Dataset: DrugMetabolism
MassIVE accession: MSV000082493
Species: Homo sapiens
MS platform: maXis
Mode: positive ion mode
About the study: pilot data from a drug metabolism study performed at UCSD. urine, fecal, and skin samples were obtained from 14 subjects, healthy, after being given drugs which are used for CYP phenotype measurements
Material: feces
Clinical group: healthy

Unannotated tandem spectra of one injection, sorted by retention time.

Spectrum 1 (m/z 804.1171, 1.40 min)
143.0994:4 183.0965:100 184.0996:17 185.0923:3 233.0767:4 314.1068:4 477.8827:5 490.9061:3 496.9594:4 571.8386:4 622.0460:5 640.5110:7 644.0102:11 655.9030:3 680.9852:4 692.8130:4 700.5789:3 725.8864:4 775.8670:3 782.0353:4

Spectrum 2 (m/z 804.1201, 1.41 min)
165.0863:5 183.0990:100 184.1001:25 203.0561:5 328.8511:6 392.0605:3 485.9424:3 486.2126:6 493.0921:3 515.6019:5 527.9385:5 539.9637:7 598.8704:3 625.2236:4 644.0161:11 645.0229:5 652.7620:5 655.7202:5 705.9752:5 708.7889:3 719.5755:3

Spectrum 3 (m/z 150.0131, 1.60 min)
105.0267:24 107.0321:32 132.0053:43 150.0112:100

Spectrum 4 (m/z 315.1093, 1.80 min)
105.0300:10 129.0535:4 149.0577:100 150.0594:12

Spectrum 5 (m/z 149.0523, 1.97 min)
105.0082:41 105.0316:100 107.0418:23 130.9010:25 132.0029:44

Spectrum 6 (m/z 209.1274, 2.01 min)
90.0498:11 105.0303:11 106.0330:10 110.9698:14 136.0741:9 148.1083:10 149.0496:8 154.0508:9 172.9537:12 198.0331:8 206.0389:9 209.1240:100

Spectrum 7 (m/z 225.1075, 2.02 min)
82.0162:5 136.9222:6 141.9359:7 142.0078:7 163.1363:5 165.0507:9 166.1170:9 185.0813:10 185.9824:5 190.9621:5 196.9668:5 197.0107:4 200.9689:9 202.0433:6 202.9833:8 206.1489:5 207.0706:9 225.1086:100

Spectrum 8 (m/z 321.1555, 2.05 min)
81.0304:9 83.0458:7 85.0796:7 110.0669:9 121.0821:9 122.0557:9 130.0853:10 140.0674:8 153.0752:8 161.0559:8 163.9621:9 182.0753:10 190.0800:8 196.1134:7 214.1468:8 219.1147:10 219.1421:7 225.0638:8 227.1893:9 229.9110:6 231.0274:7 231.0631:6 240.1286:6 245.0984:8 246.1083:7 273.9011:8 290.1065:8 296.1465:8 296.8918:7 303.1086:7 303.1426:42 304.1016:7 304.1576:8 314.1142:10 319.1347:16 321.1542:100

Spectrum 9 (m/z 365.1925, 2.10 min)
93.0322:72 130.0812:69 150.0553:44 157.0713:72 161.1036:77 186.1068:46 200.1068:41 202.0503:51 209.0972:97 236.1037:59 243.0900:41 252.0229:62 269.1018:56 269.1291:62 279.1216:54 279.1751:100 282.9123:46 292.1115:74 294.1770:46 295.0490:44 296.1875:62 299.1232:51 300.1324:49 318.1834:77 326.1632:44 332.1368:97 342.7588:54 343.8295:59 346.1646:41 347.0884:82 355.1640:51 356.6628:64 363.1710:95 365.1886:82

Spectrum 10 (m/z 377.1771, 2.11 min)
84.0769:6 98.0573:6 116.0669:15 118.0613:11 132.0998:6 149.0109:7 149.0549:14 161.0770:5 171.0662:7 195.0515:5 196.0574:7 201.1941:6 209.0760:7 217.0190:9 235.1337:12 244.9754:5 255.1243:7 263.1475:9 274.0903:8 278.1091:7 279.1095:8 279.1830:6 280.0550:6 281.1098:7 284.1239:6 285.0694:8 297.1265:8 309.0222:7 325.0874:6 343.1151:7 358.1267:6 359.1889:7 363.1601:8 374.0411:8 375.2552:6 377.1792:100

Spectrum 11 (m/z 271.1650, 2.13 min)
111.0401:6 121.0498:3 136.0896:3 137.0453:4 138.0855:3 138.9961:3 147.0761:3 165.0370:3 169.1188:3 170.0456:4 181.1298:3 182.1156:3 184.0576:4 185.0911:5 189.1013:5 219.0166:5 227.0731:4 228.0795:7 231.0413:4 238.0418:5 238.1518:5 255.0724:4 269.1340:3 271.1650:100

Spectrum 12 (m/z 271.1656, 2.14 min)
129.1007:5 136.0727:5 152.0685:8 156.0037:4 158.0936:3 167.0903:6 171.1097:4 179.0646:4 182.9886:5 192.1344:6 198.0228:4 206.0513:3 207.1574:6 208.1337:5 224.1155:6 225.0657:6 227.0729:4 231.0396:5 234.1116:5 254.0128:7 261.1230:5 262.0547:6 269.0538:4 269.1803:3 271.1634:100

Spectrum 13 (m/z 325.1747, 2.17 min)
90.0621:1 101.0568:1 112.0804:1 129.0461:1 130.0455:1 182.0820:1 184.0621:1 188.8986:1 189.1015:2 207.1113:19 208.1114:2 209.1094:1 211.0355:1 220.1164:1 225.1192:4 233.0490:1 238.1135:1 259.0858:1 262.0860:1 268.1333:1 269.1234:1 270.0840:1 272.1265:1 280.1110:1 280.1600:1 283.0258:1 283.1311:1 287.1548:1 290.1563:1 292.0892:1 305.1521:1 306.0905:1 307.1567:1 308.2128:1 319.1123:1 325.1760:100

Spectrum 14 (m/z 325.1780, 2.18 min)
99.0777:4 130.0797:4 164.0680:4 165.1265:3 168.0690:4 177.0522:3 178.1326:4 179.0334:3 185.1662:4 188.1162:4 189.0957:4 190.1043:4 196.0997:4 197.0392:4 201.0667:4 207.1106:22 208.0629:5 218.0694:4 225.1110:5 225.1378:4 258.1400:4 259.0276:4 260.0950:4 262.1624:4 269.1321:3 274.1243:6 280.1674:12 285.0791:4 288.1213:4 300.0116:4 302.1131:4 307.0990:4 307.1636:4 308.1397:5 323.1907:4 325.1769:100

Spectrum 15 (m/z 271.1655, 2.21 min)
81.0297:3 84.0400:3 114.9711:5 117.0657:4 123.0389:4 123.0692:4 128.1381:4 129.0979:5 132.0848:3 144.0910:3 149.0479:4 149.1282:7 154.0841:8 155.1081:5 185.0934:4 191.0460:3 194.0836:4 196.0840:6 210.0800:4 214.1226:5 216.1021:6 219.0462:4 230.1115:11 235.1154:4 239.0982:12 241.1336:5 248.1165:4 249.0697:7 251.1385:6 253.1608:4 271.1656:100

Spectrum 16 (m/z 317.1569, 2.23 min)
83.0479:5 84.0416:4 86.0913:4 105.0294:21 110.0616:5 113.0341:6 114.0513:4 116.0733:6 121.0652:6 149.0291:4 149.0570:100 150.0592:20 153.0610:4 158.0410:10 159.1130:17 173.1286:5 177.0203:4 187.1103:13 194.0763:4 201.1235:4 204.0611:4 205.0984:5 216.1299:5 244.0721:5 256.0607:4 259.1154:12 263.0901:6 275.9846:5 281.0970:4 298.6730:5 300.1850:4 306.1399:6 315.1348:4 315.1782:5 315.2017:10 317.1552:30

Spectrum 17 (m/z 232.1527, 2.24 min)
82.0597:27 84.0771:22 90.0428:24 110.9708:17 118.0302:23 118.0455:93 119.0489:20 120.0570:18 129.0879:18 134.0547:15 152.0705:22 153.0497:25 155.1071:17 161.0550:30 181.0796:17 184.0673:19 187.0917:21 194.9937:18 197.0362:16 211.0489:15 211.1502:20 214.1323:19 215.1201:20 221.0642:22 232.1532:100

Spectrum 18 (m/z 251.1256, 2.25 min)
108.0397:5 116.0695:4 121.0215:4 129.0993:3 137.0574:3 139.0694:4 149.0942:4 169.0803:3 178.0479:6 179.0666:3 184.0944:4 188.1450:3 197.0203:4 206.1231:3 207.0550:3 219.0532:4 223.1435:4 251.1237:100

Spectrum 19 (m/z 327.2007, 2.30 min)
89.0552:89 95.0448:9 116.0733:24 126.0903:9 133.0838:100 137.0567:8 149.0421:8 156.0919:9 171.1126:11 177.1117:43 178.1148:13 185.1741:15 195.1031:10 203.0668:8 210.1071:18 212.0970:12 216.1356:13 217.1282:13 218.0683:8 221.1315:8 234.1366:9 238.9737:10 241.0998:9 247.0791:9 277.0540:8 289.1006:10 292.1627:8 297.0919:11 303.0303:14 304.0384:8 307.0882:9 309.1804:10 310.1797:9 311.0599:10 323.1092:9 325.1702:15

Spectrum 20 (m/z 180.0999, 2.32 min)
80.0448:6 97.9874:7 144.0531:8 163.0701:6 180.0982:100

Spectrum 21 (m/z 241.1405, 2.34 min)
81.0628:5 105.0258:3 133.0933:4 138.1245:5 140.0473:3 149.1100:4 165.0851:5 166.0330:3 177.1152:5 179.0331:4 182.1156:4 187.0494:4 195.0486:4 195.1009:7 196.1681:3 206.0768:3 206.1084:3 207.1152:4 209.0597:3 214.0856:5 219.0367:5 223.1031:3 223.1254:4 224.9950:4 229.9756:3 234.9827:5 239.1241:3 241.1408:100

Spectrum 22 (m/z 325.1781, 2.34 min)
97.0574:4 116.0677:4 137.0567:3 149.0570:5 163.0551:4 164.0701:4 181.0460:3 185.1580:3 196.0978:6 197.0998:4 198.1112:4 199.1384:4 201.0690:3 201.1219:6 208.1245:5 216.9765:4 222.0799:5 225.1189:6 251.1590:4 258.1114:3 277.0590:3 278.1722:4 280.1190:5 281.1054:4 289.0432:3 295.0627:5 302.1592:4 303.1082:3 306.0201:4 306.0954:4 307.1601:5 319.0651:3 321.0652:3 323.1518:10 323.1862:4 325.1750:100

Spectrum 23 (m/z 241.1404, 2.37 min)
84.0758:5 121.0986:4 124.0198:6 135.0720:5 136.0819:6 137.0912:5 142.0518:4 168.0967:7 176.0883:5 181.0851:4 195.0083:4 197.1246:4 199.1074:5 217.0238:6 219.1198:4 220.0244:8 223.1131:6 224.1297:4 228.0322:4 232.9209:4 234.0901:5 241.1395:100

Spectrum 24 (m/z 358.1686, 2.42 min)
87.0507:2 114.0487:2 120.0786:2 130.0737:2 134.0397:2 137.0373:2 147.0786:2 153.0899:4 154.0102:2 156.0083:2 157.0820:2 163.0768:2 170.0594:2 180.1013:2 188.0424:2 196.0954:2 200.1378:3 205.0512:2 214.1055:3 225.1577:2 228.1264:2 231.0198:2 232.1219:2 246.1377:2 255.0537:2 269.9775:2 300.1200:2 300.9901:2 322.1571:2 325.1361:2 340.1560:12 341.0885:2 341.1573:4 356.1831:2 356.2131:2 358.1668:100

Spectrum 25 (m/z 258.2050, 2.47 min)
99.0440:7 106.0449:6 119.0770:6 130.0816:9 131.0870:6 132.0876:6 134.9509:6 135.0789:6 136.0368:9 140.1140:7 141.1088:6 151.0600:7 151.0799:10 159.0814:10 165.0889:7 182.1144:6 185.0840:7 194.1180:6 197.0646:11 197.1478:7 202.0381:10 202.0859:10 203.1796:9 205.0130:7 205.0869:6 205.1109:6 212.1099:7 214.9646:6 222.1091:13 236.7778:8 237.0387:9 240.1234:9 240.1601:12 240.1934:10 248.1040:10 258.2041:100

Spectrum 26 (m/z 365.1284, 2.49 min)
102.0495:20 116.0680:16 121.0998:15 123.0473:14 128.0652:15 143.1486:15 151.0349:18 153.0512:20 177.1645:15 179.1504:18 188.0720:24 207.0779:20 225.1465:20 245.0136:15 249.0522:17 264.1278:15 267.0738:15 273.1305:19 283.1297:19 302.1499:20 303.0838:16 311.2165:14 315.1613:22 317.0694:17 319.1107:19 320.1297:15 321.1386:22 325.0710:16 329.1336:20 330.0949:20 337.1372:19 347.0738:25 347.1828:17 363.1278:14 363.1985:100 363.3047:27

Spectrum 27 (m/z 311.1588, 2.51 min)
111.0770:3 121.0224:5 126.0894:4 135.0762:3 137.0241:3 139.0741:3 141.0647:5 142.9946:3 149.0560:2 150.0944:3 152.0795:3 168.0632:2 193.0418:3 194.0791:3 194.1152:3 210.0965:3 212.0688:3 214.0840:3 215.0198:4 215.1665:2 221.1905:2 230.0798:3 231.1019:3 234.0769:2 246.0486:2 247.1469:2 253.0779:3 269.9875:3 271.2605:2 274.0103:3 275.1295:3 293.1526:4 293.2062:3 309.1266:4 309.1797:14 311.1577:100

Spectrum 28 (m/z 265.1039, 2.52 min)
110.0522:7 114.0911:3 119.0815:3 125.0918:3 127.0400:3 130.0830:4 136.9232:3 141.0606:5 151.0691:3 161.0901:3 163.0735:3 171.0989:3 172.0583:3 178.9709:3 196.0506:4 196.0973:3 203.1375:4 204.0634:3 210.0991:3 216.0776:3 218.0807:3 229.0765:3 232.1508:3 236.1067:3 239.0610:3 242.1099:4 243.0414:3 248.1594:3 249.1141:22 250.0841:3 251.0829:4 253.0826:3 254.0973:3 260.1354:3 265.1023:100

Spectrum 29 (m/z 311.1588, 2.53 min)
119.0792:2 126.0942:3 127.0720:3 130.0631:3 132.0789:3 133.0772:4 135.0931:3 141.0620:4 149.0539:3 157.0820:4 168.0676:5 169.1607:4 194.1123:5 212.9883:3 238.0284:4 241.0610:5 243.0297:3 248.0583:3 249.0330:3 254.1472:3 269.0397:4 270.1315:5 277.0320:3 279.0576:3 280.1993:3 283.1241:3 289.1277:3 290.0731:4 292.0941:3 292.1911:3 293.1493:5 295.0372:3 299.0661:3 309.1166:6 309.1623:7 311.1565:100

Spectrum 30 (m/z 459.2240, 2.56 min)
84.0377:3 86.0908:3 112.0884:3 126.0895:3 139.0629:3 147.1224:5 195.1033:4 214.1109:5 225.0886:7 230.0720:3 239.1576:3 250.0795:4 254.0980:4 257.0853:3 265.1409:4 267.1081:3 284.3067:4 296.1727:4 307.1354:3 310.1029:3 313.1543:4 337.7603:5 343.7776:3 370.1594:3 379.1277:4 396.0651:3 426.1822:3 432.1989:3 434.1836:3 441.2212:4 442.2152:5 456.4160:4 457.1595:5 457.1991:5 457.2398:4 459.2232:100

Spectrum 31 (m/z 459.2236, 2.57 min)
76.0695:5 105.0425:7 111.0680:5 120.0379:4 120.0821:10 128.0687:7 129.9359:6 147.1355:5 167.1040:5 168.0960:5 187.1081:7 189.0580:9 225.0887:9 230.0434:5 239.0812:4 265.1474:4 266.0975:5 277.1666:5 293.0668:7 293.1343:10 324.1714:5 360.1331:8 361.1877:5 372.2033:5 399.2463:5 411.6581:5 413.1916:5 415.2946:8 430.1537:6 441.2068:7 441.2418:5 445.1905:6 457.1968:6 457.2512:8 457.3019:6 459.2247:100

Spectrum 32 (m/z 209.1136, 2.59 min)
91.0562:5 93.0644:5 105.0299:5 107.0819:6 109.0976:5 125.0563:6 131.0830:7 132.0820:8 139.1113:12 143.9771:5 147.1141:11 149.0574:6 160.0549:10 166.9295:14 167.0251:7 167.0679:5 175.0606:8 184.9671:13 186.0893:5 191.0985:7 191.1432:8 209.1132:100

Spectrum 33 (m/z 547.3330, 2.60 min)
86.0919:9 89.0566:52 133.0823:100 177.1099:44 187.1073:20 221.1336:11 249.1100:11 257.0881:12 265.0967:11 265.1411:10 265.1673:19 283.1771:11 308.6910:9 312.1386:10 330.1947:10 337.0983:33 338.1004:16 343.6689:10 358.1195:11 365.1376:17 370.0985:10 396.1608:10 397.0714:9 441.3035:10 473.1840:11 476.1375:10 503.3096:13 531.0452:10 532.2792:10 541.2247:11 545.1946:58 545.2380:28 545.2805:26 545.3419:12 545.7487:19 547.3365:90

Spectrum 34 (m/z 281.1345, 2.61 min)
82.0616:6 95.0806:5 112.0842:7 114.0518:5 117.0633:6 123.0342:6 124.0662:6 126.0867:4 126.1014:6 137.0430:6 149.0564:5 152.9817:5 156.0069:5 173.0087:8 181.0443:12 185.0848:8 185.1107:6 200.0322:6 209.0831:5 210.1335:5 215.0200:6 219.0298:5 245.0672:6 247.1256:6 249.1133:6 252.1737:5 253.1280:8 255.0396:5 259.0873:9 263.1306:12 263.1631:5 265.0736:6 270.0519:10 271.0757:5 272.0263:6 281.1332:100

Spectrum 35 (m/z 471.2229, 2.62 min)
97.0726:5 98.0595:6 139.0474:9 157.1096:6 182.0816:6 203.0253:6 213.0914:5 219.0760:7 228.0650:6 239.1250:8 255.1014:8 257.1603:6 258.1929:6 261.1067:6 274.1343:5 281.1704:7 289.1678:7 290.1117:7 297.1120:7 304.1066:7 368.1644:6 371.1413:6 386.1237:6 391.1342:6 408.2386:8 427.3380:6 440.6515:6 446.6867:6 450.9975:5 452.2536:6 468.1736:6 468.2094:11 468.8892:5 469.1775:16 469.2259:12 471.2227:100

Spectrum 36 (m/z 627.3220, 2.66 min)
165.0972:11 180.1020:16 191.1093:9 194.0791:11 229.1098:10 243.0715:9 245.1152:12 253.1033:9 259.1483:9 265.1198:11 281.1569:9 315.1167:9 318.1662:18 327.1645:19 347.6931:9 351.1636:9 351.2228:11 365.1317:12 382.1643:9 393.1263:10 420.1643:9 421.1501:9 450.0787:9 480.1441:9 503.8459:9 508.2179:9 512.2385:9 519.6542:9 540.3523:10 542.1732:9 547.1453:13 558.9507:9 624.0364:100 625.0322:36 625.3471:46 627.3223:60

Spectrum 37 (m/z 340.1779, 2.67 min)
89.0537:6 128.0349:5 143.0277:5 147.1085:5 158.0442:5 163.0736:5 169.1296:5 189.1356:5 205.0939:6 215.1311:5 239.1265:11 247.1408:5 259.7922:8 261.0792:6 261.1326:8 263.1663:5 270.1670:6 275.2184:6 276.1215:6 299.2060:5 301.1300:6 306.0896:5 309.1118:5 318.0876:5 319.1117:7 322.2545:6 323.1495:6 329.1169:7 334.1787:7 338.0657:10 338.1059:61 338.1763:10 340.1761:100

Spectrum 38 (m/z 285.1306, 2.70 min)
121.0603:7 126.0819:6 135.0663:7 136.0356:6 162.0761:9 164.1196:6 165.0830:6 166.0888:6 168.1343:5 172.0380:7 179.1226:5 179.1468:7 181.1092:7 194.0890:6 196.0567:6 200.0847:8 200.9885:8 206.0814:6 207.1083:7 208.1299:8 223.1332:5 224.1402:5 225.1078:5 241.1190:9 248.1330:6 253.1284:7 264.0966:6 265.1490:6 267.0840:5 269.1582:7 270.1866:6 272.0250:8 273.0232:6 278.1472:11 283.1569:11 285.1315:100

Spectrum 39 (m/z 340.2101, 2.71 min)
89.0542:17 117.0766:6 133.0836:33 139.0803:8 146.0896:7 156.0706:7 163.0733:30 164.0677:6 165.0893:6 176.0654:9 180.1000:7 182.0811:8 191.1459:6 195.1045:6 206.1308:7 214.1067:11 218.0712:11 219.1314:7 224.0158:6 226.0604:6 230.9942:7 235.1744:11 245.0115:9 253.1567:6 256.1357:7 263.1665:6 267.1576:8 296.1217:8 302.8650:6 305.1792:7 315.0503:7 321.1777:8 324.1311:7 326.6848:8 338.1064:100 338.2305:13

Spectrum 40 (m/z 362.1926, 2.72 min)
105.0313:7 118.0841:5 124.0732:4 127.0920:4 137.0439:4 144.0835:5 151.0808:7 162.9384:5 163.1062:4 180.0950:4 198.0858:5 202.1202:4 209.1522:5 226.1444:8 227.0499:5 229.1426:4 231.1151:5 250.1615:4 266.0779:5 271.1036:5 275.0999:5 278.9848:4 301.1985:7 302.0981:4 303.1639:6 306.0953:4 338.0948:5 338.6670:5 342.1422:4 344.6588:5 345.1400:4 345.1892:4 354.6743:5 359.6913:5 360.1863:10 362.1911:100
